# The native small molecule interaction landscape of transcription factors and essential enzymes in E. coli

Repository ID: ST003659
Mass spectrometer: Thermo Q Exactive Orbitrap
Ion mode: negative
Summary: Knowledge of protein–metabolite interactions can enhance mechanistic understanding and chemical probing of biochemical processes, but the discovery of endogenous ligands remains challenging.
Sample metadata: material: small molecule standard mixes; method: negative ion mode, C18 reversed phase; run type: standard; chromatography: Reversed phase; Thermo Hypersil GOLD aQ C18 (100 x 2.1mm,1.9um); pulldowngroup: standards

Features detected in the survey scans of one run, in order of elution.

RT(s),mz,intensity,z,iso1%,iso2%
449,311.295,2.1e6,1,23,-
451,329.315,2.6e5,-,-,-
451,337.311,1.6e5,-,-,-
453,381.373,4.2e5,-,-,-
453,337.957,1.4e5,-,-,-
454,627.560,1.3e5,-,-,-
455,521.493,2.2e5,-,-,-
456,637.589,2.5e5,1,51,-
463,327.308,1.1e7,1,21,3
463,325.940,1.6e5,-,-,-
463,392.914,1.3e5,-,-,-
464,325.311,3.7e5,-,-,-
465,541.289,2.6e5,-,-,-
466,555.268,2.1e5,-,-,-
467,520.837,1.3e5,-,-,-
468,441.288,1.5e5,-,-,-
468,818.786,1.3e5,-,-,-
471,829.541,1.3e5,-,-,-
471,549.524,6.2e5,1,43,-
471,409.404,3.3e5,1,36,-
472,576.850,1.4e5,-,-,-
473,312.291,4.4e5,-,-,-
473,704.299,1.8e5,-,-,-
477,425.363,1.7e5,-,-,-
480,522.871,1.9e5,1,46,-
480,575.852,1.4e5,-,-,-
481,495.299,1.3e5,-,-,-
482,479.322,6.3e5,1,41,19
482,339.326,6.1e5,1,27,-
483,365.342,9.9e6,1,27,4
483,563.540,1.3e5,-,-,-
483,559.874,1.3e5,-,-,-
484,423.420,2.8e5,-,-,-
484,843.558,1.5e5,1,66,68
485,606.858,1.4e5,-,-,-
489,308.926,1.4e5,-,-,-
492,763.573,6.1e5,-,-,-
492,593.159,1.4e5,-,-,-
493,346.963,1.3e5,-,-,-
494,622.835,1.3e5,-,-,-
498,194.981,1.8e5,-,-,-
498,471.905,1.3e5,-,-,-
499,353.342,2.9e5,-,-,-
503,591.571,3.7e5,1,44,-
503,735.820,1.3e5,-,-,-
508,501.133,1.2e5,-,-,-
509,332.023,1.3e5,-,-,-
510,780.808,1.4e5,-,-,-
511,717.566,2.7e5,-,-,-
512,560.871,2.0e5,-,-,-
512,431.228,1.4e5,-,-,-
513,207.011,1.3e5,-,-,-
518,451.451,2.4e5,-,-,-
518,345.155,1.4e5,-,-,-
518,764.577,4.6e5,-,-,-
519,289.086,1.4e5,-,-,-
520,367.357,6.9e5,1,28,-
520,261.990,1.3e5,-,-,-
522,718.569,1.7e5,-,-,-
522,333.019,1.2e5,-,-,-
525,827.589,3.0e5,1,57,-
525,307.077,1.3e5,-,-,-
526,581.526,4.5e5,1,37,-
527,735.820,1.3e5,-,-,-
529,765.575,2.5e5,-,-,-
529,553.286,1.6e5,-,-,-
529,576.850,1.3e5,-,-,-
529,465.467,1.7e5,-,-,-
530,387.202,1.3e5,-,-,-
530,476.956,1.3e5,-,-,-
530,587.884,1.2e5,-,-,-
534,538.848,1.2e5,-,-,-
537,832.577,2.1e5,-,-,-
537,688.580,1.9e5,-,-,-
537,298.156,1.3e5,-,-,-
538,841.608,4.9e5,1,63,-
539,762.774,1.2e5,-,-,-
539,729.606,1.2e5,-,-,-
541,381.373,2.7e5,-,-,-
542,539.271,1.5e5,-,-,-
543,792.789,1.2e5,-,-,-
544,420.944,1.3e5,-,-,-
545,633.618,2.3e5,-,-,-
554,718.784,1.2e5,-,-,-
556,426.907,1.2e5,-,-,-
556,362.905,1.2e5,-,-,-
557,298.156,1.3e5,-,-,-
561,656.816,1.3e5,-,-,-
561,749.798,1.2e5,-,-,-
561,344.906,1.2e5,-,-,-
563,718.570,1.2e5,-,-,-
564,702.541,1.3e5,-,-,-
564,690.825,1.2e5,-,-,-
566,426.967,1.2e5,-,-,-
569,395.389,2.1e5,-,-,-
570,493.498,1.3e5,-,-,-
573,609.557,6.1e5,1,37,-
573,599.528,1.4e5,-,-,-
576,844.592,1.3e5,-,-,-
577,522.853,1.4e5,-,-,-
577,804.807,1.3e5,-,-,-
578,325.939,1.2e5,-,-,-
581,288.972,1.4e5,-,-,-
581,842.575,1.3e5,-,-,-
581,289.086,1.3e5,-,-,-
584,832.819,1.3e5,-,-,-
588,340.916,1.3e5,-,-,-
